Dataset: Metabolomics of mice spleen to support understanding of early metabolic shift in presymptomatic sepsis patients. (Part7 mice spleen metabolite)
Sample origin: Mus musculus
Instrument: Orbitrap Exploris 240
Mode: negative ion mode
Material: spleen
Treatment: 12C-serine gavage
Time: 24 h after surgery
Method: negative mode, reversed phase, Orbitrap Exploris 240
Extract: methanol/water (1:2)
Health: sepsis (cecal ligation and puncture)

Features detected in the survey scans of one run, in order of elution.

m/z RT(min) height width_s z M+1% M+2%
258.916 5.41 6.5e4 9 - - -
320.886 5.41 5.3e4 11 - - -
240.855 5.41 5.2e4 5 - - -
470.237 5.42 1.5e5 3 1 21 -
197.902 5.42 1.2e5 5 - - -
167.928 5.42 7.2e4 5 - - -
511.793 5.42 5.3e4 26 - - -
400.013 5.43 3.9e5 3 1 19 33
410.042 5.43 3.3e5 3 1 21 -
581.269 5.43 3.1e5 3 1 23 -
226.120 5.43 3.0e5 3 - - -
459.930 5.43 2.7e5 3 1 36 62
479.988 5.43 2.1e5 3 - - -
469.959 5.43 2.1e5 3 - - -
343.235 5.43 1.6e5 3 1 21 -
294.123 5.43 1.4e5 3 - - -
221.093 5.43 1.3e5 3 - - -
434.990 5.43 1.1e5 4 - - -
357.961 5.43 1.0e5 3 - - -
365.044 5.43 9.2e4 3 - - -
379.112 5.43 8.5e4 3 - - -
932.460 5.43 8.3e4 3 1 64 -
372.139 5.43 8.1e4 3 - - -
367.045 5.43 7.8e4 3 - - -
144.067 5.43 7.2e4 3 - - -
359.958 5.43 6.7e4 3 - - -
304.151 5.43 6.3e4 3 - - -
321.985 5.43 5.9e4 3 - - -
580.921 5.43 5.8e4 3 - - -
355.015 5.43 5.3e4 3 - - -
696.296 5.45 1.7e5 3 - - -
233.097 5.45 1.6e5 3 - - -
391.235 5.45 9.2e4 3 - - -
817.963 5.45 7.8e4 3 - - -
424.961 5.45 7.3e4 3 - - -
316.188 5.46 4.2e5 4 1 15 -
296.100 5.46 4.2e5 3 - - -
443.263 5.46 3.8e5 3 - - -
479.239 5.46 3.6e5 3 - - -
395.017 5.46 3.4e5 3 1 12 -
489.268 5.46 3.1e5 3 1 21 -
341.085 5.46 2.7e5 3 - - -
384.988 5.46 2.5e5 3 1 9 34
286.071 5.46 2.2e5 3 - - -
506.258 5.46 1.5e5 3 - - -
274.141 5.46 1.4e5 3 - - -
364.087 5.46 1.4e5 3 - - -
718.380 5.46 1.2e5 3 1 45 -
374.959 5.46 1.2e5 3 - - -
381.155 5.46 1.2e5 3 - - -
376.956 5.46 8.6e4 3 - - -
481.079 5.46 8.2e4 3 - - -
459.171 5.46 7.5e4 5 - - -
461.022 5.46 6.1e4 3 - - -
436.082 5.46 6.0e4 3 - - -
213.088 5.47 4.0e5 3 - - -
245.114 5.47 2.8e5 3 - - -
450.149 5.47 2.5e5 3 - - -
379.024 5.47 2.4e5 3 - - -
378.016 5.47 2.3e5 3 - - -
258.146 5.47 1.6e5 3 - - -
367.987 5.47 1.5e5 3 1 36 36
403.964 5.47 1.3e5 3 - - -
357.214 5.47 1.2e5 3 - - -
405.960 5.47 8.5e4 3 - - -
347.086 5.47 8.0e4 3 - - -
673.354 5.47 7.3e4 3 - - -
430.181 5.47 7.2e4 4 1 19 -
390.037 5.47 7.1e4 3 - - -
471.051 5.47 6.5e4 3 - - -
381.024 5.47 6.2e4 3 - - -
160.842 5.48 4.5e5 9 - - -
162.839 5.48 4.2e5 9 - - -
359.183 5.48 2.5e5 3 - - -
136.910 5.49 2.8e5 15 - - -
126.881 5.49 2.3e5 9 - - -
155.874 5.49 1.7e5 11 - - -
123.902 5.49 7.3e4 8 - - -
170.833 5.49 6.6e4 7 - - -
149.887 5.49 5.7e4 9 - - -
416.252 5.50 2.3e5 3 - - -
340.128 5.50 1.3e5 3 - - -
307.016 5.50 1.2e5 3 - - -
363.049 5.50 7.5e4 3 - - -
265.083 5.50 5.9e4 3 - - -
490.174 5.51 3.9e5 3 1 24 -
308.023 5.51 2.9e5 4 - - -
352.100 5.51 2.0e5 3 - - -
503.101 5.51 1.6e5 3 - - -
297.995 5.51 1.3e5 4 - - -
272.125 5.51 1.1e5 3 - - -
475.983 5.51 1.1e5 3 - - -
463.983 5.51 8.9e4 3 - - -
744.389 5.51 8.8e4 3 - - -
299.992 5.51 8.7e4 3 - - -
638.364 5.51 7.9e4 4 - - -
273.055 5.51 7.2e4 4 - - -
467.124 5.51 6.2e4 3 - - -
199.007 5.51 6.2e4 9 - - -
640.254 5.52 3.8e5 3 1 30 -
371.110 5.52 3.8e5 3 - - -
459.210 5.52 3.4e5 3 - - -
162.982 5.52 1.8e5 5 - - -
461.220 5.52 1.6e5 3 - - -
617.297 5.52 1.4e5 3 - - -
435.147 5.52 1.2e5 3 - - -
443.161 5.52 9.4e4 3 - - -
359.055 5.52 8.6e4 5 - - -
203.087 5.52 8.1e4 3 - - -
130.944 5.52 7.9e4 6 - - -
405.073 5.52 7.4e4 5 - - -
302.080 5.52 7.1e4 3 - - -
313.085 5.52 7.0e4 3 - - -
360.177 5.52 6.8e4 5 - - -
154.089 5.52 6.6e4 3 - - -
203.074 5.52 6.6e4 4 - - -
424.021 5.52 6.4e4 3 - - -
151.051 5.52 6.3e4 3 - - -
511.134 5.52 6.1e4 5 - - -
180.034 5.52 6.1e4 7 - - -
240.109 5.52 5.7e4 3 - - -
365.948 5.53 4.4e5 3 1 10 69
357.052 5.53 4.1e5 3 - - -
536.085 5.53 3.7e5 3 - - -
125.036 5.53 2.5e5 3 - - -
267.080 5.53 1.9e5 4 - - -
329.057 5.53 1.7e5 3 - - -
242.080 5.53 1.5e5 3 - - -
384.010 5.53 1.1e5 3 - - -
388.172 5.53 1.1e5 3 - - -
341.008 5.53 9.3e4 3 - - -
512.123 5.53 8.8e4 3 - - -
486.938 5.53 8.7e4 3 - - -
331.115 5.53 8.3e4 4 - - -
171.116 5.53 8.3e4 3 - - -
401.925 5.53 8.0e4 3 - - -
110.976 5.53 6.8e4 5 - - -
288.157 5.53 6.2e4 4 - - -
331.053 5.53 5.6e4 3 - - -
399.083 5.54 1.7e5 4 - - -
300.066 5.54 8.2e4 5 - - -
373.981 5.54 7.5e4 3 - - -
266.083 5.54 7.1e4 3 - - -
482.124 5.55 2.8e5 3 - - -
495.050 5.55 1.8e5 2 - - -
332.183 5.55 1.3e5 3 - - -
401.216 5.55 1.0e5 3 - - -
455.214 5.55 8.3e4 5 - - -
328.152 5.55 8.2e4 3 - - -
147.045 5.57 4.3e5 3 - - -
624.153 5.57 4.2e5 3 - - -
371.266 5.57 2.9e5 3 - - -
274.141 5.57 2.8e5 3 - - -
329.220 5.57 2.5e5 2 - - -
375.225 5.57 2.4e5 3 - - -
213.124 5.57 1.8e5 19 1 12 -
318.167 5.57 1.7e5 5 - - -
575.006 5.57 1.1e5 3 - - -
143.952 5.57 9.0e4 4 - - -
301.152 5.57 8.7e4 3 - - -
185.947 5.57 8.6e4 4 - - -
232.059 5.57 8.4e4 3 - - -
420.035 5.57 6.2e4 3 - - -
345.178 5.57 5.4e4 3 - - -
351.005 5.58 4.1e5 3 - - -
384.078 5.58 4.1e5 3 1 24 -
289.944 5.58 3.6e5 3 1 9 73
810.339 5.58 3.2e5 3 1 44 -
418.039 5.58 2.5e5 3 - - -
467.933 5.58 2.3e5 3 1 41 -
302.172 5.58 2.3e5 3 - - -
426.073 5.58 2.2e5 3 1 45 -
497.063 5.58 2.1e5 3 1 23 -
332.146 5.58 1.8e5 2 - - -
188.941 5.58 1.6e5 3 1 23 -
421.044 5.58 1.5e5 3 - - -
661.134 5.58 1.5e5 3 - - -
318.010 5.58 1.4e5 3 - - -
587.007 5.58 1.1e5 3 - - -
472.078 5.58 9.9e4 3 - - -
294.030 5.58 9.3e4 3 - - -
157.931 5.58 9.1e4 4 - - -
312.951 5.58 8.3e4 4 - - -
253.968 5.58 8.1e4 4 - - -
266.012 5.58 6.7e4 3 - - -
308.007 5.58 6.7e4 3 - - -
315.167 5.58 6.4e4 3 - - -
282.007 5.58 6.2e4 3 - - -
65.906 5.58 6.0e4 4 - - -
374.049 5.58 6.0e4 3 - - -
404.666 5.58 5.9e4 3 - - -
501.080 5.59 4.3e5 3 1 39 29
265.004 5.59 3.8e5 3 - - -
361.105 5.59 3.6e5 3 - - -
244.130 5.59 3.3e5 3 - - -
302.136 5.59 2.4e5 3 - - -
542.061 5.59 2.2e5 3 1 24 -
337.008 5.59 2.0e5 3 - - -
496.055 5.59 1.5e5 3 - - -
388.199 5.59 1.3e5 3 - - -
390.152 5.59 1.3e5 3 - - -
359.194 5.59 1.2e5 2 - - -
371.242 5.59 9.7e4 2 - - -
388.040 5.59 9.5e4 3 - - -
455.933 5.59 9.1e4 5 - - -
377.989 5.59 8.8e4 5 - - -
254.976 5.59 8.6e4 4 - - -
304.134 5.59 8.0e4 3 - - -
245.097 5.59 7.7e4 22 - - -
322.980 5.59 7.2e4 5 - - -
367.960 5.59 7.2e4 5 - - -
306.999 5.59 6.9e4 4 - - -
483.294 5.59 6.2e4 3 - - -
421.927 5.59 6.2e4 3 - - -
337.957 5.59 5.6e4 3 - - -
733.430 5.60 3.1e5 2 - - -
553.293 5.60 3.0e5 3 2 60 -
371.977 5.60 2.3e5 3 - - -
584.121 5.60 1.7e5 3 1 46 -
373.974 5.60 1.7e5 3 - - -
298.966 5.60 1.6e5 5 - - -
347.037 5.60 1.5e5 3 - - -
355.000 5.60 1.0e5 4 - - -
372.984 5.60 9.8e4 3 - - -
288.937 5.60 7.6e4 4 - - -
544.293 5.61 2.8e5 3 1 30 -
534.297 5.61 2.8e5 3 - - -
322.154 5.61 2.6e5 3 - - -
415.232 5.61 1.2e5 2 - - -
600.373 5.61 1.1e5 3 - - -
349.173 5.61 1.0e5 3 - - -
466.242 5.61 9.3e4 3 - - -
324.151 5.61 7.5e4 3 - - -
258.146 5.62 4.7e5 3 1 11 -
809.381 5.62 1.6e5 3 1 39 -
143.935 5.62 8.1e4 7 - - -
375.065 5.62 7.9e4 3 - - -
123.902 5.62 6.2e4 6 - - -
339.089 5.62 6.0e4 3 - - -
336.018 5.63 2.9e5 3 - - -
126.881 5.63 2.3e5 9 - - -
316.152 5.63 2.1e5 3 - - -
137.899 5.63 1.7e5 5 - - -
155.874 5.63 1.6e5 15 - - -
346.210 5.63 1.6e5 3 - - -
180.973 5.63 1.5e5 16 - - -
639.176 5.63 1.2e5 2 - - -
327.986 5.63 1.2e5 3 - - -
338.015 5.63 1.0e5 3 - - -
291.021 5.63 9.5e4 3 - - -
301.050 5.63 9.2e4 3 - - -
465.121 5.63 8.6e4 3 - - -
443.214 5.63 8.2e4 3 - - -
780.921 5.63 7.5e4 3 - - -
300.042 5.63 6.4e4 3 - - -
300.204 5.63 5.6e4 4 - - -
207.837 5.63 5.2e4 5 - - -
207.931 5.64 1.9e5 16 - - -
520.299 5.64 1.5e5 2 - - -
325.990 5.64 1.5e5 3 - - -
127.870 5.64 1.3e5 5 - - -
766.349 5.64 1.3e5 3 1 43 -
402.149 5.64 1.2e5 3 - - -
332.183 5.64 1.1e5 3 - - -
881.377 5.64 6.5e4 3 - - -
381.162 5.65 3.1e5 3 1 14 -
318.167 5.65 2.2e5 3 - - -
288.157 5.65 2.1e5 3 - - -
274.141 5.65 1.9e5 3 - - -
442.032 5.65 1.5e5 3 - - -
432.003 5.65 1.5e5 3 - - -
314.136 5.65 8.9e4 3 - - -
364.172 5.65 7.9e4 4 - - -
424.058 5.67 1.8e5 3 1 20 -
751.908 5.67 7.6e4 2 - - -
457.192 5.67 7.5e4 4 - - -
317.126 5.68 2.8e5 3 - - -
344.182 5.68 2.6e5 3 - - -
609.337 5.68 1.6e5 3 - - -
393.128 5.68 1.5e5 3 - - -
292.130 5.68 1.3e5 3 - - -
396.127 5.68 1.3e5 3 - - -
302.172 5.68 1.1e5 3 - - -
379.175 5.68 8.0e4 3 - - -
379.060 5.68 7.9e4 3 - - -
389.183 5.68 7.3e4 3 - - -
536.295 5.68 6.9e4 3 - - -
341.984 5.69 2.7e5 3 - - -
317.045 5.69 2.4e5 3 - - -
308.005 5.69 1.8e5 3 - - -
343.981 5.69 1.7e5 4 - - -
307.016 5.69 1.6e5 3 - - -
272.162 5.69 1.5e5 3 - - -
399.225 5.69 1.5e5 2 - - -
399.272 5.69 1.3e5 3 - - -
285.107 5.69 1.2e5 3 - - -
342.992 5.69 1.1e5 3 - - -
380.230 5.69 1.1e5 3 - - -
218.117 5.69 9.8e4 3 - - -
319.045 5.69 9.4e4 3 - - -
271.039 5.69 8.8e4 3 - - -
360.178 5.69 8.8e4 3 - - -
243.116 5.69 8.1e4 3 - - -
416.969 5.69 8.0e4 3 - - -
385.032 5.69 7.4e4 3 - - -
344.988 5.69 7.3e4 3 - - -
459.210 5.69 6.8e4 3 - - -
457.228 5.69 6.6e4 2 - - -
312.042 5.69 6.2e4 3 - - -
590.285 5.69 6.0e4 3 - - -
748.393 5.69 5.9e4 3 2 88 -
742.425 5.69 5.2e4 3 2 97 -
490.288 5.69 5.2e4 4 - - -
349.152 5.70 2.2e5 3 - - -
303.120 5.70 1.5e5 3 - - -
436.134 5.70 1.1e5 3 - - -
514.213 5.70 7.8e4 3 - - -
436.197 5.70 7.7e4 3 - - -
322.141 5.70 7.7e4 6 - - -
329.183 5.70 6.3e4 3 - - -
673.316 5.70 5.7e4 3 - - -
430.181 5.72 2.4e5 3 - - -
215.869 5.72 2.2e5 9 - - -
125.873 5.72 2.1e5 9 - - -
307.856 5.72 9.8e4 33 - - -
595.183 5.72 7.8e4 3 - - -
330.167 5.72 7.5e4 3 - - -
563.245 5.72 6.8e4 3 - - -
345.128 5.72 5.6e4 3 - - -
221.842 5.72 5.3e4 9 - - -
239.903 5.73 1.9e5 15 - - -
229.874 5.73 1.6e5 15 - - -
896.997 5.73 1.5e5 3 2 110 -
330.052 5.73 9.5e4 3 - - -
320.023 5.73 7.3e4 3 - - -
615.263 5.73 7.3e4 3 - - -
346.162 5.73 7.2e4 3 - - -
373.209 5.73 6.7e4 3 - - -
339.838 5.73 5.6e4 36 - - -
312.118 5.73 5.6e4 3 - - -
344.183 5.74 4.1e5 3 1 12 -
358.123 5.74 3.6e5 3 - - -
389.053 5.74 3.1e5 3 - - -
136.910 5.74 3.0e5 15 - - -
379.024 5.74 2.1e5 3 - - -
338.183 5.74 1.5e5 3 - - -
452.176 5.74 1.3e5 3 - - -
344.055 5.74 1.1e5 3 - - -
368.995 5.74 1.1e5 3 - - -
131.035 5.74 7.7e4 3 - - -
374.160 5.74 7.6e4 3 - - -
370.992 5.74 7.6e4 3 - - -
248.887 5.74 6.4e4 9 - - -
163.941 5.74 5.5e4 17 - - -
346.056 5.74 5.3e4 3 - - -
580.285 5.75 4.4e5 3 1 29 -
904.516 5.75 3.5e5 3 2 85 -
180.900 5.75 2.5e5 15 - - -
217.866 5.75 1.4e5 9 - - -
211.918 5.75 1.3e5 9 - - -
172.868 5.75 1.3e5 15 - - -
483.221 5.75 1.1e5 3 - - -
219.845 5.75 8.5e4 9 - - -
258.916 5.75 7.3e4 15 - - -
314.172 5.75 6.6e4 4 - - -
92.920 5.75 6.6e4 15 - - -
361.117 5.75 6.6e4 3 - - -
371.266 5.75 6.6e4 3 - - -
231.871 5.75 5.8e4 9 - - -
149.887 5.75 5.5e4 9 - - -
126.881 5.76 2.4e5 7 - - -
387.102 5.76 1.9e5 3 1 17 -
170.871 5.76 1.9e5 15 - - -
183.848 5.76 1.2e5 15 - - -
309.109 5.76 1.1e5 3 - - -
187.861 5.76 1.1e5 15 - - -
487.118 5.76 1.0e5 3 - - -
414.029 5.76 9.7e4 3 - - -
257.914 5.76 7.5e4 15 - - -
404.000 5.76 6.8e4 3 - - -
349.026 5.76 5.3e4 3 - - -
424.058 5.78 1.4e5 3 - - -
373.123 5.78 1.2e5 3 - - -
357.214 5.78 9.3e4 3 - - -
369.031 5.78 8.7e4 3 - - -
393.128 5.78 8.5e4 4 - - -
377.044 5.78 6.9e4 5 - - -
358.047 5.78 6.8e4 3 - - -
359.055 5.78 6.4e4 3 - - -
358.198 5.79 2.4e5 3 1 20 -
290.115 5.79 2.3e5 3 - - -
403.068 5.79 1.9e5 3 - - -
358.070 5.79 9.6e4 3 - - -
410.205 5.79 8.6e4 3 - - -
383.011 5.79 7.2e4 4 - - -
342.968 5.79 6.5e4 3 - - -
593.311 5.79 6.0e4 4 - - -
254.080 5.79 5.3e4 3 - - -
454.220 5.80 4.6e5 3 - - -
471.225 5.80 3.6e5 3 1 33 -
